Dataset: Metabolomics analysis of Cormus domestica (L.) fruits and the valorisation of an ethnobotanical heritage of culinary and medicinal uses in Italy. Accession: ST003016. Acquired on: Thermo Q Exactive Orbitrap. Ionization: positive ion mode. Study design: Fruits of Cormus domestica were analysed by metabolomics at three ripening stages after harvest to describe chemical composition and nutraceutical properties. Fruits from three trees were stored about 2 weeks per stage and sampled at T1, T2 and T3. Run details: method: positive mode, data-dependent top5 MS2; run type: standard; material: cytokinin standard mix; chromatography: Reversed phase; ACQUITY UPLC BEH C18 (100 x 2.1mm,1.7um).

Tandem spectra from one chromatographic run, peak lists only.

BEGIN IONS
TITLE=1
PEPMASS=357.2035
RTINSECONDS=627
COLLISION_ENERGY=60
56.9649 6
90.9768 100
95.0856 4
220.9350 44
245.0794 27
326.7753 4
357.2029 48
END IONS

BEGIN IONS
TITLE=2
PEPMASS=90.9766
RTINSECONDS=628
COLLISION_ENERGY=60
59.0493 90
62.9819 100
END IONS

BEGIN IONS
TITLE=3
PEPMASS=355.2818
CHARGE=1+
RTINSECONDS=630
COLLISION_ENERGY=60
355.1914 1
355.2099 1
355.2825 100
355.3745 1
END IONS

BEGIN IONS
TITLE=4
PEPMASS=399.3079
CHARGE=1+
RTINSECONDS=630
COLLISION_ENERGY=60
399.1990 1
399.2220 1
399.3090 100
399.4182 1
END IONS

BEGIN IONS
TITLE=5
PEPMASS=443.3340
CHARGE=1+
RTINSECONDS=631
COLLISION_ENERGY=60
443.2079 1
443.2328 1
443.3351 100
443.4630 1
END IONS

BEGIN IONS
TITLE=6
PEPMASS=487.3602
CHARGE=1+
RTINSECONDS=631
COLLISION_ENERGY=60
121.8393 1
487.3613 100
END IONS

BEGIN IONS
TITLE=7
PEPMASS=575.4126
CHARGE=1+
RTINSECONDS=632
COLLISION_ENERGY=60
63.9313 3
63.9352 4
143.8519 1
575.4139 100
END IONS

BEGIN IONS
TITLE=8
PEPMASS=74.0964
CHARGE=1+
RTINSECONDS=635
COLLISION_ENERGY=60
56.0578 1
74.0965 100
END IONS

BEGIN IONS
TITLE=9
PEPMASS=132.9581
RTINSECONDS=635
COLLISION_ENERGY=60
68.9822 18
86.9928 55
91.0241 5
105.0035 100
119.0191 30
123.0140 22
END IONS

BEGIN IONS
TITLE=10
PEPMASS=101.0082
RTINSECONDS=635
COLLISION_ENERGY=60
59.0493 100
69.0700 27
END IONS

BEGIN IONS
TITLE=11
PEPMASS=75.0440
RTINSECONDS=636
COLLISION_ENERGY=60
74.9879 1
75.0442 100
75.0998 27
END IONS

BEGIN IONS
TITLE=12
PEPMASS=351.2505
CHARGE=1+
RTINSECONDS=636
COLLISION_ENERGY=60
81.0700 9
84.9600 13
89.0594 8
90.9768 24
91.0544 9
114.0906 7
197.0255 9
218.9056 12
244.9982 12
351.2512 100
END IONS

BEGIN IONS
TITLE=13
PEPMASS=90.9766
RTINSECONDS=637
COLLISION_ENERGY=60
56.9802 16
59.0493 100
62.9818 99
86.9961 19
90.9764 21
END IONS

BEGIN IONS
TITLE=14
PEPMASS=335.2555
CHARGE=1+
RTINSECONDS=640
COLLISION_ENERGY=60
56.9649 3
84.9597 20
90.9769 4
91.0544 3
102.9705 3
149.0236 9
166.0652 2
195.1395 2
199.9004 2
270.1440 3
304.2981 3
335.2561 100
END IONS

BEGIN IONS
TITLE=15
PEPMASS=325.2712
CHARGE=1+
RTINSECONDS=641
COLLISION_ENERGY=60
55.0545 1
56.9650 3
63.9768 1
67.0542 2
68.0995 1
81.0700 1
84.9599 3
91.0543 2
93.0367 2
93.0701 1
95.0850 1
104.9821 1
217.1633 1
227.1038 3
260.2969 1
293.1373 2
311.1891 2
325.2719 100
END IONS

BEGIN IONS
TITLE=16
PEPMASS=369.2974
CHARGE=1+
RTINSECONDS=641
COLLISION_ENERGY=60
92.3238 2
369.2982 100
END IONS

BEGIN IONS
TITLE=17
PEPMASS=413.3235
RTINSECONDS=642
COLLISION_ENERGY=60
189.0160 1
301.1413 1
413.3243 100
END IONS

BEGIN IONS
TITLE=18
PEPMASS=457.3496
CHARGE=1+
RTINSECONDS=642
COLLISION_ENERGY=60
50.8142 3
50.8168 3
114.3366 2
457.3507 100
END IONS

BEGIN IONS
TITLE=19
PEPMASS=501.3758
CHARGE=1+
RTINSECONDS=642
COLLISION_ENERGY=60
55.7056 3
55.7087 3
125.3429 2
501.3769 100
END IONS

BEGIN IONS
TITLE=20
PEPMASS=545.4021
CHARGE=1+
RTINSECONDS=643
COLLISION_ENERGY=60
90.9767 1
527.1478 1
535.2659 1
545.4036 100
END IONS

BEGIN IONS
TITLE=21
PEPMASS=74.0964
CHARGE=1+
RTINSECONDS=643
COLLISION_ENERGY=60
56.0578 1
74.0965 100
END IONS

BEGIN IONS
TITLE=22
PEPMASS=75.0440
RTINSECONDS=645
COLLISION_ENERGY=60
74.9880 1
75.0442 100
75.0998 28
END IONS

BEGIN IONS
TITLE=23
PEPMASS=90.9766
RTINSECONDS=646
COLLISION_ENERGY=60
59.0493 97
62.9818 100
63.0446 22
90.9764 28
END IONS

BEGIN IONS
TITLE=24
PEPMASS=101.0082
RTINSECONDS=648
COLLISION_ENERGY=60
59.0493 100
69.0699 27
END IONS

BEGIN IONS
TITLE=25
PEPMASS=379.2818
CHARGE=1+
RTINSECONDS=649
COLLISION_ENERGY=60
57.0700 2
73.0648 2
73.8817 2
73.8993 2
86.1092 2
90.9766 3
217.8971 2
379.2828 100
END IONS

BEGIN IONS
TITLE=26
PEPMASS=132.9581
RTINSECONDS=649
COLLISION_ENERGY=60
68.9822 30
86.9928 76
91.0242 5
101.0085 5
105.0034 100
119.0191 32
123.0140 17
END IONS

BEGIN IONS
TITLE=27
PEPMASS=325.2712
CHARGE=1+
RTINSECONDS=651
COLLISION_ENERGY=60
50.9469 6
55.0543 9
59.9928 9
67.0543 18
68.8833 6
69.0698 11
79.0546 9
81.0700 21
83.8723 7
84.9597 13
91.0544 14
135.1191 9
164.1217 9
285.7352 9
325.2715 100
END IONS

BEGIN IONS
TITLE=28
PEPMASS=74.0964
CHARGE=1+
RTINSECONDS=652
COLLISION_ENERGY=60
56.0578 1
74.0965 100
END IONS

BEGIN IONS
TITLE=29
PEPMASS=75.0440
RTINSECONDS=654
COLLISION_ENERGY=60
74.9882 1
75.0442 100
75.0998 30
END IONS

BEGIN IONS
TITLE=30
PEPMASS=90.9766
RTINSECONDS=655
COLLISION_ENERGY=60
59.0493 48
62.9818 100
64.9103 17
END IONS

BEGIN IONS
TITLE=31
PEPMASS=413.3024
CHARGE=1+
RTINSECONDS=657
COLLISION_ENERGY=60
98.1328 1
171.0054 3
189.0167 6
301.1421 13
301.1763 1
311.8336 1
413.3044 100
END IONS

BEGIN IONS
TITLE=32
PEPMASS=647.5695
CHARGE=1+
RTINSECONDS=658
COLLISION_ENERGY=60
71.9483 3
71.9529 3
161.8910 1
647.5707 100
END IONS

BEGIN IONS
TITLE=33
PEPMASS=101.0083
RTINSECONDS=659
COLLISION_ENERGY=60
59.0494 100
69.0700 29
END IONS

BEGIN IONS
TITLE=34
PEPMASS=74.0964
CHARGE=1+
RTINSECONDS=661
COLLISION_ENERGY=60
56.0578 1
74.0965 100
END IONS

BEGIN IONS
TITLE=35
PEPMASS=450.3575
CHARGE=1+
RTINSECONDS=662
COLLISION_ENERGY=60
60.0810 100
END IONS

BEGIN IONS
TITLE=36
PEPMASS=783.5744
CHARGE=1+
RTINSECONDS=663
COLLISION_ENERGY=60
281.1727 4
301.1414 13
393.2981 100
413.2667 48
END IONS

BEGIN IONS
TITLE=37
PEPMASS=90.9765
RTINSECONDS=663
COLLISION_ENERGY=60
59.0493 56
62.9818 100
END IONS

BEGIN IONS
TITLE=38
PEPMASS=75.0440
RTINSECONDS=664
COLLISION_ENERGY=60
74.9881 1
75.0442 100
75.0998 30
END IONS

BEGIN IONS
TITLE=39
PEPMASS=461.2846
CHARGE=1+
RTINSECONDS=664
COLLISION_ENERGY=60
90.9768 8
281.1736 7
393.2984 100
END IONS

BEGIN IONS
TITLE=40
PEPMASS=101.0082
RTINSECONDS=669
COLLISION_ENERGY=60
59.0493 100
69.0699 32
END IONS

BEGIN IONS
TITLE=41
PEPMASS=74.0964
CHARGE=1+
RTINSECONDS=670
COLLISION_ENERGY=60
74.0602 1
74.0681 1
74.0965 100
END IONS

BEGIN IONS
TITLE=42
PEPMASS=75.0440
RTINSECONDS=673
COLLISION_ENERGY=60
74.9879 1
75.0442 100
75.0998 36
END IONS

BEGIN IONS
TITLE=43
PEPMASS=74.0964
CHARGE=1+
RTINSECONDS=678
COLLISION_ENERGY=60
74.0602 1
74.0683 1
74.0965 100
END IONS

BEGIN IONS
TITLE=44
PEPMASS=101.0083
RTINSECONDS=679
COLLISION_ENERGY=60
59.0493 100
69.0700 31
END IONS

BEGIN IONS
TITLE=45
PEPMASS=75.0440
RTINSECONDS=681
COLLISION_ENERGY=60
74.9878 1
75.0442 100
75.0998 32
END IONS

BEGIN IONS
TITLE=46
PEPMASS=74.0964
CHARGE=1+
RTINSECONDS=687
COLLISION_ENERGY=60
74.0601 1
74.0682 1
74.0965 100
END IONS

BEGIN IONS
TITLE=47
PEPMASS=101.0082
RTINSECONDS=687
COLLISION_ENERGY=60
59.0493 100
69.0699 29
END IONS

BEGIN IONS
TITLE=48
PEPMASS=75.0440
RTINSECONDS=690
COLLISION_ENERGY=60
74.9879 1
75.0442 100
75.0998 40
END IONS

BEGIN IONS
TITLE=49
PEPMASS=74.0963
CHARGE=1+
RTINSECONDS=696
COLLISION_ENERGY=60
74.0602 1
74.0681 1
74.0965 100
END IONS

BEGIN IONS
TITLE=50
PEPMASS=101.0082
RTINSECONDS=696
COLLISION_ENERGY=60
59.0493 100
69.0699 32
END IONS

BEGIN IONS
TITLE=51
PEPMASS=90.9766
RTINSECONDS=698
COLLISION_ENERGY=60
62.9818 100
END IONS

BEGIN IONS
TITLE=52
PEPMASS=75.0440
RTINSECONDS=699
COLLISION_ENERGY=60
74.9878 1
75.0442 100
75.0999 36
END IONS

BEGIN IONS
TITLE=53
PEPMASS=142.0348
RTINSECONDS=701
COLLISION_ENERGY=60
56.9424 10
68.9822 19
72.9373 8
82.0138 8
86.9928 56
100.0244 53
101.0086 4
105.0034 100
113.9640 6
118.0351 26
119.0189 11
123.0139 21
128.0194 48
131.9747 4
142.0355 5
END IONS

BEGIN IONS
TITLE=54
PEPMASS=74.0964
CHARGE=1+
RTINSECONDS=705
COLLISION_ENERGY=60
74.0602 1
74.0682 1
74.0965 100
END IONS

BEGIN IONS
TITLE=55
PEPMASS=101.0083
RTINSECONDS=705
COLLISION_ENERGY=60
59.0493 100
69.0699 30
END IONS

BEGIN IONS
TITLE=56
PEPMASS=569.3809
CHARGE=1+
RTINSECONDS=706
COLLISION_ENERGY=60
52.0653 5
90.8786 6
90.9769 11
114.1059 7
214.9959 24
233.0073 12
281.1347 9
307.2512 8
327.1206 68
345.1319 57
457.2566 86
548.9748 9
569.3858 100
END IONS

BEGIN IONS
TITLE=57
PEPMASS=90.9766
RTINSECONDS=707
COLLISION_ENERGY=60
59.0493 36
62.9818 100
END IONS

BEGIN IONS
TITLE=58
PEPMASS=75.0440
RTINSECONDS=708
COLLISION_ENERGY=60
74.9880 1
75.0442 100
75.0691 1
75.0998 38
END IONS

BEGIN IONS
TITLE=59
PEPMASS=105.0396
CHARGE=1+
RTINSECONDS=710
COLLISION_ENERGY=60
55.0545 40
73.0649 100
95.0493 20
END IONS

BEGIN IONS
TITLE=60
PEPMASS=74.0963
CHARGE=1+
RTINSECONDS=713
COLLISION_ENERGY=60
74.0602 1
74.0682 1
74.0965 100
END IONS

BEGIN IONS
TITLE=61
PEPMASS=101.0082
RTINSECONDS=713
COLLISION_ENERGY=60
59.0493 100
69.0700 28
END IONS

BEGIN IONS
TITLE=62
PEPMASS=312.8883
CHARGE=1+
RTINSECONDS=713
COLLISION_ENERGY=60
90.9768 100
91.0543 7
END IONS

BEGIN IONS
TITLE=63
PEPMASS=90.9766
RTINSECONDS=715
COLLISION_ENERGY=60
59.0493 29
62.9819 100
89.0628 25
90.9768 33
END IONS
